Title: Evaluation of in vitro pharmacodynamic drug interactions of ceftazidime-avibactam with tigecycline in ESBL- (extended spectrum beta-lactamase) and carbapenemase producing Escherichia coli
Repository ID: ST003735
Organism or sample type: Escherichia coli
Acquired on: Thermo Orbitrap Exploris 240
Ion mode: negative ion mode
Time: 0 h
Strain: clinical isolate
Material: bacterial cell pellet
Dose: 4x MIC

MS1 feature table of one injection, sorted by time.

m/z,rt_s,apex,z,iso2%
165.0228,54,2.5e5,-,-
732.5184,54,2.1e5,1,-
676.4925,54,1.7e5,-,-
169.0984,54,1.7e5,-,-
606.4141,54,1.6e5,-,-
186.1137,54,1.6e5,-,-
134.8663,54,1.5e5,-,-
76.2760,54,1.4e5,-,-
313.0997,54,1.3e5,-,-
259.1089,54,1.2e5,-,-
223.7986,54,1.1e5,-,-
79.5021,54,9.0e4,-,-
200.0929,54,8.7e4,-,-
79.3906,54,2.6e5,-,-
76.6114,54,2.5e5,-,-
191.0199,54,2.5e5,-,-
79.6145,54,2.0e5,-,-
217.0032,54,1.9e5,-,-
758.5336,54,1.7e5,1,-
133.0144,54,1.6e5,-,-
73.3853,54,9.6e4,-,-
96.9698,54,8.9e4,-,-
125.9004,54,8.7e4,-,-
676.4551,54,7.9e4,1,-
73.6093,54,7.3e4,-,-
205.0355,54,6.4e4,-,-
79.7260,54,6.4e4,-,-
123.9022,55,2.8e5,-,-
306.0767,55,1.9e5,-,-
136.8632,55,1.0e5,-,-
738.5068,55,9.4e4,-,-
201.0256,56,2.5e5,-,-
730.5393,56,1.9e5,1,-
179.0383,56,3.1e5,-,-
121.0296,57,1.3e5,-,-
692.5148,57,1.1e5,-,-
132.8680,58,3.5e5,-,-
745.5577,58,7.1e4,-,-
141.0171,58,1.2e6,1,-
340.1882,58,5.1e5,1,-
376.1651,58,4.3e5,1,28
249.1359,58,2.8e5,1,-
390.1808,58,1.6e5,-,-
243.1715,58,1.4e5,-,-
61.9884,59,1.7e6,-,-
403.1841,59,1.3e5,-,-
127.0014,59,7.1e4,-,-
314.2088,59,6.5e4,-,-
358.2969,59,6.2e4,-,-
134.8948,59,9.1e5,-,-
691.5103,59,1.7e5,-,-
141.0171,60,1.1e6,1,-
137.1047,61,9.1e4,-,-
61.9884,62,1.8e6,-,-
132.9003,64,6.3e4,-,-
134.8948,64,1.1e6,-,-
136.8918,64,3.6e5,-,-
641.0905,65,6.7e4,-,-
135.8949,66,1.4e5,-,-
158.9393,66,7.9e4,-,-
133.9919,67,1.1e5,-,-
171.8320,69,1.4e5,-,-
239.0599,69,9.1e4,-,-
111.0201,71,1.6e6,-,-
167.8369,71,4.9e5,-,-
169.8338,71,4.2e5,-,-
236.9530,71,7.8e4,-,-
338.1978,71,8.3e4,-,-
171.8321,72,1.5e5,-,-
173.8293,72,6.3e4,-,-
157.1264,73,9.6e4,-,-
90.0099,73,6.9e4,-,-
155.0019,74,1.3e6,-,-
194.9061,74,5.2e5,-,-
171.8323,74,1.0e5,-,-
160.9357,75,1.1e5,-,-
146.9662,75,9.4e4,-,-
195.9060,75,7.5e4,-,-
355.1881,75,6.1e4,-,-
100.9337,76,3.5e5,-,-
76.5000,76,2.4e5,-,-
130.9575,76,8.0e4,-,-
758.5338,76,7.2e4,-,-
241.0307,76,6.5e4,-,-
79.3906,76,6.4e4,-,-
253.1116,76,2.3e5,-,-
255.1004,76,1.4e5,-,-
770.4945,76,1.1e5,-,-
174.9549,76,8.3e4,-,-
232.9793,76,8.2e4,-,-
79.6146,76,7.7e4,-,-
363.1853,76,7.0e4,-,-
76.6114,76,6.6e4,-,-
179.0383,77,4.8e5,-,-
196.9945,77,4.7e5,-,-
293.1801,77,2.2e5,-,-
189.0784,77,2.1e5,-,-
314.9281,77,1.2e5,-,-
230.1049,77,8.7e4,-,-
692.5138,77,7.6e4,-,-
201.0784,77,7.5e4,-,-
197.0835,77,7.1e4,-,-
186.9738,77,6.4e4,-,-
172.9581,78,1.1e6,-,-
292.8917,78,6.0e5,-,-
208.9348,78,2.3e5,-,-
173.9577,78,1.4e5,-,-
96.9697,78,1.2e5,-,-
298.1298,78,1.1e5,-,-
210.9319,78,1.1e5,-,-
112.0172,78,1.0e5,-,-
111.0225,78,9.9e4,-,-
732.5185,78,6.9e4,-,-
184.0631,78,3.0e5,-,-
309.1748,78,2.6e5,-,-
239.1052,78,2.5e5,-,-
173.0835,78,2.5e5,-,-
175.0627,78,2.5e5,-,-
183.0678,78,2.4e5,-,-
188.0944,78,2.0e5,-,-
187.0628,78,1.6e5,-,-
156.0569,78,1.5e5,-,-
190.0736,78,1.4e5,-,-
214.0737,78,1.4e5,-,-
156.0015,78,1.3e5,-,-
316.9825,78,1.1e5,-,-
294.8885,78,1.0e5,-,-
155.0365,78,8.2e4,-,-
242.1049,78,8.0e4,-,-
218.1050,78,7.7e4,-,-
249.0897,78,7.7e4,-,-
113.0244,78,7.4e4,-,-
111.0041,78,7.4e4,-,-
338.9646,78,7.2e4,-,-
257.1159,78,7.0e4,-,-
246.9405,78,6.8e4,-,-
145.0522,79,1.8e6,-,-
133.0522,79,1.2e6,-,-
109.0409,79,1.2e6,-,-
91.0303,79,1.1e6,-,-
92.0255,79,1.0e6,-,-
132.0569,79,9.9e5,-,-
131.0365,79,8.3e5,-,-
120.0569,79,8.1e5,-,-
118.0412,79,7.9e5,-,-
130.0412,79,7.6e5,-,-
186.0787,79,7.3e5,-,-
124.0518,79,7.0e5,-,-
163.0628,79,6.9e5,-,-
157.0522,79,6.3e5,-,-
147.0678,79,6.2e5,-,-
121.0521,79,5.9e5,-,-
68.0143,79,5.6e5,-,-
172.0631,79,5.5e5,-,-
159.0679,79,5.4e5,-,-
82.0412,79,4.5e5,-,-
122.0361,79,4.2e5,-,-
134.0362,79,4.0e5,-,-
97.0408,79,3.8e5,-,-
136.0518,79,3.7e5,-,-
105.0460,79,3.4e5,-,-
148.0518,79,3.4e5,-,-
65.9986,79,3.3e5,-,-
67.0303,79,3.1e5,-,-
138.0675,79,2.9e5,-,-
116.0256,79,2.9e5,-,-
144.0569,79,2.8e5,-,-
82.0299,79,2.7e5,-,-
150.0675,79,2.6e5,-,-
96.0568,79,2.6e5,-,-
205.0733,79,2.5e5,-,-
161.0835,79,2.5e5,-,-
177.0784,79,2.3e5,-,-
123.0566,79,2.3e5,-,-
134.0725,79,2.1e5,-,-
95.0252,79,2.1e5,-,-
110.0361,79,2.0e5,-,-
257.9608,79,1.8e5,-,-
135.0678,79,1.7e5,-,-
221.0309,79,1.7e5,-,-
235.1216,79,1.6e5,-,-
146.0726,79,1.5e5,-,-
149.0470,79,1.5e5,-,-
162.0788,79,1.4e5,-,-
162.0675,79,1.3e5,-,-
160.0631,79,1.2e5,-,-
249.1499,79,1.2e5,-,-
166.9839,79,1.2e5,-,-
80.0255,79,1.0e5,-,-
165.0784,79,9.6e4,-,-
121.0409,79,9.6e4,-,-
114.9364,79,9.5e4,-,-
741.5266,79,7.9e4,-,-
312.8993,79,7.5e4,-,-
200.0580,79,7.4e4,-,-
107.0364,79,1.9e6,-,-
310.9023,79,5.4e5,-,-
99.0201,79,3.6e5,-,-
69.0095,79,3.0e5,-,-
328.1689,79,2.3e5,-,-
292.9461,79,2.1e5,-,-
130.9444,79,2.0e5,-,-
75.0088,79,1.0e5,-,-
164.0468,79,9.3e4,-,-
299.0083,79,9.1e4,-,-
330.1660,79,8.8e4,-,-
708.4822,79,6.5e4,-,-
96.0092,79,6.3e4,-,-
256.9613,80,9.6e5,-,-
94.9807,80,4.9e5,-,-
154.9476,80,2.8e5,-,-
351.2214,80,2.6e5,-,-
334.9388,80,2.4e5,1,-
379.2528,80,1.5e5,-,-
193.0233,80,1.2e5,-,-
311.9019,80,1.1e5,-,-
370.8695,80,7.1e4,-,-
232.9249,81,1.4e6,-,-
265.1481,81,8.1e5,-,-
715.0036,81,7.2e5,-,-
136.9914,81,1.7e5,-,-
258.9580,81,1.1e5,-,-
374.8952,81,9.3e4,-,-
316.9280,81,8.0e4,-,-
671.9493,81,7.5e4,-,-
336.8989,81,7.4e4,3,-
178.9840,81,7.2e4,-,-
234.9216,81,1.6e5,-,-
121.0295,81,1.2e5,-,-
241.0847,81,1.1e5,-,-
337.2058,81,1.1e5,-,-
219.1029,81,8.7e4,-,-
269.1158,81,6.4e4,-,-
131.0365,82,3.1e5,-,-
99.0201,82,2.5e5,-,-
695.4912,82,2.4e5,-,-
233.9244,82,2.2e5,-,-
225.1110,82,1.6e5,-,-
69.0095,82,1.6e5,-,-
709.4881,82,7.5e4,-,-
337.1847,82,7.0e4,-,-
327.1805,83,2.0e5,-,-
239.0959,83,1.6e5,-,-
681.9790,83,1.5e5,-,-
280.9977,83,1.2e5,-,-
245.0294,83,9.7e4,-,-
140.9863,83,8.5e4,-,-
125.9005,83,6.1e4,-,-
297.1532,83,1.8e6,1,4
686.9724,83,1.0e6,-,-
699.4786,83,4.8e5,-,-
707.4940,83,3.9e5,-,-
352.2136,83,3.3e5,1,-
166.0545,83,3.0e5,-,-
727.5096,83,2.5e5,-,-
353.2009,83,1.5e5,-,-
111.0179,83,1.0e5,-,-
349.1695,83,9.3e4,-,-
284.9693,83,8.0e4,-,-
117.0195,83,7.7e4,-,-
118.9271,83,7.4e4,-,-
403.0197,83,7.4e4,-,-
315.2543,83,7.3e4,-,-
729.0169,83,7.3e4,-,-
666.9569,84,9.3e4,-,-
215.1052,84,8.6e4,-,-
227.1655,84,6.3e4,-,-
186.0787,84,8.4e5,1,-
171.0679,84,7.3e5,-,-
213.0896,84,6.8e5,1,-
225.0896,84,5.2e5,-,-
198.0787,84,4.7e5,-,-
252.1006,84,3.8e5,-,-
212.0943,84,3.2e5,-,-
210.0787,84,2.7e5,-,-
227.1053,84,2.2e5,-,-
223.0739,84,1.6e5,-,-
216.0892,84,1.4e5,-,-
204.0892,84,1.4e5,-,-
299.2593,84,1.3e5,-,-
243.1001,84,1.3e5,-,-
305.1271,84,1.2e5,-,-
228.0893,84,1.2e5,-,-
162.9826,84,1.2e5,-,-
291.1115,84,1.1e5,-,-
251.1052,84,1.1e5,-,-
319.2316,84,1.0e5,-,-
253.1208,84,9.6e4,-,-
241.1208,84,9.6e4,-,-
279.1114,84,9.5e4,-,-
293.1273,84,9.3e4,-,-
280.1319,84,8.9e4,-,-
276.1004,84,8.3e4,-,-
194.9739,84,8.0e4,-,-
200.0580,84,6.1e4,-,-
119.0171,85,8.2e5,-,-
263.1289,85,1.8e5,-,-
293.8913,85,1.3e5,-,-
169.1236,85,9.1e4,-,-
645.4317,85,8.6e4,2,-
397.3331,85,7.7e4,-,-
141.0171,86,8.9e5,-,-
187.0628,86,1.4e5,-,-
98.0248,86,1.3e5,-,-
230.1050,86,1.0e5,-,-
88.0041,86,7.5e4,-,-
673.4628,86,1.0e6,1,-
688.9846,86,2.9e5,-,-
297.2436,86,2.6e5,-,-
307.1588,86,1.2e5,-,-
87.0088,86,1.2e5,-,-
189.0896,86,7.7e4,-,-
700.9880,87,1.5e6,2,-
694.4872,87,5.6e5,2,-
713.4943,87,5.2e5,2,-
291.2002,87,3.8e5,1,-
147.0678,87,3.6e5,-,-
305.2158,87,2.8e5,1,-
201.1134,87,2.5e5,-,-
681.4753,87,2.4e5,-,-
695.9922,87,1.1e5,-,-
342.9984,87,1.1e5,-,-
172.1426,87,8.8e4,-,-
369.3017,87,7.3e4,-,-
467.1413,88,4.0e5,1,-
271.2281,88,3.9e5,1,-
375.1794,88,3.0e5,1,-
185.1549,88,2.9e5,-,-
431.2112,88,2.2e5,-,-
728.0115,88,2.1e5,-,-
499.2373,88,1.9e5,-,-
391.1533,88,1.6e5,-,-
706.9882,88,1.4e5,-,-
667.9648,88,1.4e5,-,-
73.2947,88,1.1e5,-,-
658.9415,88,1.0e5,-,-
323.1689,88,9.6e4,-,-
239.0676,88,8.5e4,-,-
441.2533,88,7.9e4,-,-
76.9701,88,7.8e4,-,-
131.0365,88,1.0e6,-,-
329.1528,88,9.0e5,1,32
587.3589,88,7.0e5,1,-
220.1466,88,6.5e5,1,-
269.2124,88,5.0e5,1,-
69.0095,88,4.9e5,-,-
65.9986,88,4.8e5,-,-
122.0361,88,3.8e5,-,-
120.0205,88,3.6e5,-,-
116.0255,88,3.5e5,-,-
117.0208,88,2.4e5,-,-
356.1720,88,2.4e5,1,-
147.0314,88,2.3e5,-,-
107.0252,88,2.1e5,-,-
79.0302,88,2.0e5,-,-
93.0095,88,1.8e5,-,-
143.0365,88,1.5e5,-,-
427.1856,88,1.2e5,-,-
245.1396,88,1.1e5,-,-
389.1644,88,1.0e5,-,-
405.2038,88,1.0e5,-,-
420.9760,88,9.7e4,-,-
64.0067,88,8.9e4,-,-
159.0315,88,8.3e4,-,-
74.0248,88,7.8e4,-,-
96.0092,88,7.6e4,-,-
352.2244,88,6.9e4,-,-
292.1921,88,6.7e4,-,-
294.0654,88,6.2e4,-,-
90.0098,89,6.5e5,-,-
99.0201,89,5.5e5,-,-
67.0302,89,5.0e5,-,-
66.0098,89,5.0e5,-,-
104.0256,89,2.8e5,-,-
277.1844,89,2.3e5,-,-
158.0474,89,2.2e5,-,-
72.9932,89,1.4e5,-,-
156.9988,89,1.1e5,-,-
309.1532,89,1.1e5,-,-
309.1703,89,8.3e5,1,-
205.1599,89,2.3e5,-,-
281.1758,89,1.8e5,-,-
295.2280,89,6.8e4,-,-
311.1865,90,9.9e5,1,-
708.5006,90,3.2e5,-,-
199.1342,90,2.1e5,-,-
85.9997,90,1.5e5,-,-
295.1375,90,1.2e5,-,-
397.2272,90,1.2e5,-,-
341.2701,90,9.7e4,-,-
102.0643,90,9.1e4,-,-
63.9927,90,9.0e4,-,-
345.1016,90,8.8e4,-,-
133.0521,91,1.4e6,-,-
91.0302,91,1.3e6,-,-
92.0255,91,1.3e6,-,-
109.0408,91,1.2e6,-,-
130.0412,91,1.1e6,-,-
121.0521,91,8.5e5,-,-
118.0412,91,7.9e5,-,-
